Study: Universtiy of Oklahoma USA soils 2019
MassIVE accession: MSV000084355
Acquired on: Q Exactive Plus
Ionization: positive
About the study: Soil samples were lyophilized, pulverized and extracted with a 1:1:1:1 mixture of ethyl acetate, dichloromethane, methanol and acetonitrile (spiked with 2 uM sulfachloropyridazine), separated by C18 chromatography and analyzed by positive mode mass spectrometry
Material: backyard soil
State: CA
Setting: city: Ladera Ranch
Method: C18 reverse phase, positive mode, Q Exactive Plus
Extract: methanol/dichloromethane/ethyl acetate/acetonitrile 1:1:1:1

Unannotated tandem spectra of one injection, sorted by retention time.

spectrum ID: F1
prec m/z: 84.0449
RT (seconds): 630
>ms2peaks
57.0535|100.0
84.0449|64.8
56.0502|51.8
67.0548|5.6

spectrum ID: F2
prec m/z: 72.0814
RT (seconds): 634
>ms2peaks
72.0813|100.0
55.0549|30.0
57.0580|12.5
55.0186|4.3
56.0501|2.0
70.0657|1.6

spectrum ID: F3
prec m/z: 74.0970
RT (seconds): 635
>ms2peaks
74.0969|100.0
56.0502|36.1
57.0342|2.9

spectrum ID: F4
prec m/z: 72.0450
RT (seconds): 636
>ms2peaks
55.0549|100.0
72.0449|54.6
57.0580|44.2
55.0185|24.9
56.0502|8.1
70.0659|5.4
53.0393|4.1

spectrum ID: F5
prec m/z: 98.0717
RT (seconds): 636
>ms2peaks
98.0716|100.0
81.0452|12.4
57.0454|12.2
56.0502|6.2
71.0609|5.3
54.0345|3.4
57.0535|2.4
71.0691|2.2
70.0657|2.1
81.0704|1.2
83.0563|0.8
55.0549|0.7

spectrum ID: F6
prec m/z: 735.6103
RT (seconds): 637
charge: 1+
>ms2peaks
735.6118|100.0
391.2600|10.5
279.1330|10.1
521.3896|8.9
205.1338|6.5
206.1160|3.7
218.1353|3.0
190.9459|2.6
133.0898|2.4

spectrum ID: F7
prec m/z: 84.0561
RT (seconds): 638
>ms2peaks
57.0535|100.0
84.0562|76.4
56.0502|51.4
67.0548|5.6

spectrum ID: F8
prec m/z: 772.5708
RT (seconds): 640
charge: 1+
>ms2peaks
772.5692|100.0
335.2193|43.5
391.2824|41.1
519.3666|17.1
407.2374|5.1
347.1790|4.5
179.1037|4.4
735.5020|3.9
64.0166|3.6
207.1355|3.3
223.8642|3.3
382.9587|3.3
71.0446|2.9
57.0622|2.8

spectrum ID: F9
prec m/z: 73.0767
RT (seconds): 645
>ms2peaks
73.0765|100.0
56.0502|57.0
70.6158|3.7

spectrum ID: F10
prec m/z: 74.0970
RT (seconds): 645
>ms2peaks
74.0969|100.0
56.0502|39.2
57.0342|2.2

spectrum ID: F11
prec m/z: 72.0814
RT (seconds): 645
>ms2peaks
72.0813|100.0
55.0549|27.5
57.0580|11.5
55.0185|5.5
56.0501|2.4
70.0658|1.6
53.0394|1.4

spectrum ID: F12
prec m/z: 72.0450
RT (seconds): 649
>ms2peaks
55.0550|100.0
57.0580|41.3
72.0450|34.6
55.0186|17.1
56.0503|7.1
70.0656|4.6

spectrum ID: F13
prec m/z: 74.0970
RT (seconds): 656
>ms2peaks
74.0969|100.0
56.0502|39.3
57.0342|1.9
57.0705|1.6

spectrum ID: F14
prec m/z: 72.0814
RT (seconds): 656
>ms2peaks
72.0813|100.0
55.0549|28.1
57.0580|11.1
55.0185|6.7
56.0502|2.2
70.0656|1.6

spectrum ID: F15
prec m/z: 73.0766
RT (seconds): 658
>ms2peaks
73.0766|100.0
56.0502|77.3

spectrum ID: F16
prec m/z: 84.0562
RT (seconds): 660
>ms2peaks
57.0535|100.0
84.0562|84.9
56.0502|54.5
67.0296|4.9
67.0548|4.5

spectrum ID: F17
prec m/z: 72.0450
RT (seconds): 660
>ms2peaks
55.0549|100.0
72.0449|52.0
57.0580|36.8
55.0185|26.3
56.0503|6.7
53.0392|6.1
70.0656|5.2
54.0346|4.6

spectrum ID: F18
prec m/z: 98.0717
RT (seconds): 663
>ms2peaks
98.0716|100.0
81.0452|16.5
57.0454|13.9
56.0502|6.8
71.0609|5.2
54.0345|4.0
57.0535|2.9
70.0657|2.6
71.0690|2.1
83.0564|0.8

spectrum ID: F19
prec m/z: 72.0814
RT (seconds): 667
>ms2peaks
72.0813|100.0
55.0549|28.1
57.0580|11.6
55.0185|6.2
56.0502|2.1
70.0659|1.5

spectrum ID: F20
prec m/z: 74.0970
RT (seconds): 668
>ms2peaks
74.0970|100.0
56.0502|36.1
57.0343|1.7

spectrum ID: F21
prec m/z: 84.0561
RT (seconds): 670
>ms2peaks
57.0535|100.0
84.0562|89.7
56.0502|60.8
67.0297|7.0
67.0547|6.3

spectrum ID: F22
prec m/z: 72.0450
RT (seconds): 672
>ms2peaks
55.0549|100.0
72.0449|43.3
57.0580|39.8
55.0185|23.9
56.0502|8.3
70.0658|4.6
53.0393|4.5
54.0345|4.5

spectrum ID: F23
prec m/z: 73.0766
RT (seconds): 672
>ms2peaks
73.0765|100.0
56.0502|77.2

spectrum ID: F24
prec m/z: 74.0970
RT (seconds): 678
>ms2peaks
74.0969|100.0
56.0502|31.9
57.0342|2.1

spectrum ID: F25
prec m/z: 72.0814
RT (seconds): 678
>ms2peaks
72.0813|100.0
55.0549|28.1
57.0580|11.7
55.0186|6.9
56.0502|2.2
70.0657|1.5
53.0393|1.3

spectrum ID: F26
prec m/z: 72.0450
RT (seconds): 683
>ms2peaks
55.0549|100.0
57.0580|41.9
72.0449|38.4
55.0186|22.0
56.0502|8.2
70.0657|5.9

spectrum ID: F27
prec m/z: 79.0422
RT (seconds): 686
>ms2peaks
52.0189|100.0
79.0421|13.0

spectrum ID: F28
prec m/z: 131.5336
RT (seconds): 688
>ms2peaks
86.0968|100.0
72.0813|4.3
105.0447|4.1

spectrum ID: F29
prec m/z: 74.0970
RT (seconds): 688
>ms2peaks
74.0969|100.0
56.0502|27.9
57.0342|1.7

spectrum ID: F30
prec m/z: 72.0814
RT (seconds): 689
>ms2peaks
72.0813|100.0
55.0549|27.6
57.0580|10.4
55.0186|6.7
56.0502|2.0
53.0393|1.5
70.0657|1.2

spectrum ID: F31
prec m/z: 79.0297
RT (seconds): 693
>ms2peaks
52.0189|100.0
79.0295|13.3

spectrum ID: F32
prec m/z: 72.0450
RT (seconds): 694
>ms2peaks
55.0549|100.0
72.0449|44.1
57.0580|42.3
55.0186|26.1
56.0501|7.8
70.0658|5.2
53.0392|4.7

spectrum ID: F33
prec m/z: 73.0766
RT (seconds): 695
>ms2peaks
73.0765|100.0
56.0502|88.4

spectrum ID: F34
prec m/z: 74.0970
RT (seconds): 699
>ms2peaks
74.0969|100.0
56.0502|33.0
57.0343|2.0

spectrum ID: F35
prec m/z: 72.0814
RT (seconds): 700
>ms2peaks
72.0813|100.0
55.0549|26.2
57.0580|11.5
55.0186|8.1
56.0502|2.5
70.0656|1.2

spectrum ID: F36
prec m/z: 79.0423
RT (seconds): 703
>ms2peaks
52.0189|100.0
79.0422|15.5

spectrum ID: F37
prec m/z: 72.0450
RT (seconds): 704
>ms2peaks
55.0549|100.0
57.0580|38.4
72.0450|36.4
55.0186|23.2
56.0502|6.5
70.0657|4.5
53.0393|4.1

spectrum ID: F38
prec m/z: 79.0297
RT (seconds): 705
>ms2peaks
52.0189|100.0
79.0296|12.5

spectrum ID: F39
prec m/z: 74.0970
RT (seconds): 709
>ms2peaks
74.0969|100.0
56.0502|24.8
57.0342|1.4

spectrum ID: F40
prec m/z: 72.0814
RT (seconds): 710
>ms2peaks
72.0813|100.0
55.0549|27.5
57.0580|11.5
55.0186|7.3
70.0657|1.9
56.0501|1.8
53.0393|1.3

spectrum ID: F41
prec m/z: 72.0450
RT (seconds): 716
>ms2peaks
55.0549|100.0
72.0449|44.9
57.0580|42.7
55.0186|22.5
56.0502|7.5
70.0657|4.4

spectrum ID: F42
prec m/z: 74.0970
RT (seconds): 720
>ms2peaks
74.0969|100.0
56.0502|12.4
57.0342|0.8
57.0705|0.7

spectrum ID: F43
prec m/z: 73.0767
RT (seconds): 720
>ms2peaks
73.0765|100.0
56.0502|72.4
70.9778|3.6

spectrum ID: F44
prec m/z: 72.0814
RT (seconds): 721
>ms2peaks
72.0813|100.0
55.0550|30.5
57.0580|10.9
55.0185|4.2
56.0502|2.2
53.0393|1.4
70.0657|1.2

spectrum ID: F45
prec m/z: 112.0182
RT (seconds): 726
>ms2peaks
89.0023|100.0
98.0076|56.7
112.0181|17.2
88.0046|7.3
101.0113|4.3
79.9969|4.2

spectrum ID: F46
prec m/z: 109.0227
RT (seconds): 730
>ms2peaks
86.0068|100.0
98.0138|17.3
77.0015|12.4
95.0119|10.8
74.9981|7.4
70.9424|5.2
109.0226|5.2

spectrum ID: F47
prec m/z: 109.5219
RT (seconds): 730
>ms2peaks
87.0044|100.0
77.9993|12.1
96.0096|9.4
72.9376|5.1
86.0068|4.6

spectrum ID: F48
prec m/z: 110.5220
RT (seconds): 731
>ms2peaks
87.0045|100.0
88.0046|18.9
77.9992|14.6
96.0097|10.6
97.0098|9.4
72.9376|7.2
99.0139|4.1

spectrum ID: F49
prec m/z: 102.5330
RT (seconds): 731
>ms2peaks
56.9655|100.0
79.0183|36.8
88.0235|19.4
70.0131|12.1

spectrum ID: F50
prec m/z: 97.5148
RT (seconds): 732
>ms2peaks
56.9655|100.0

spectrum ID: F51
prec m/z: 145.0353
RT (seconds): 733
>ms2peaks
121.9663|100.0
62.9297|44.0
122.0193|28.2
103.9558|14.1
145.0351|4.7
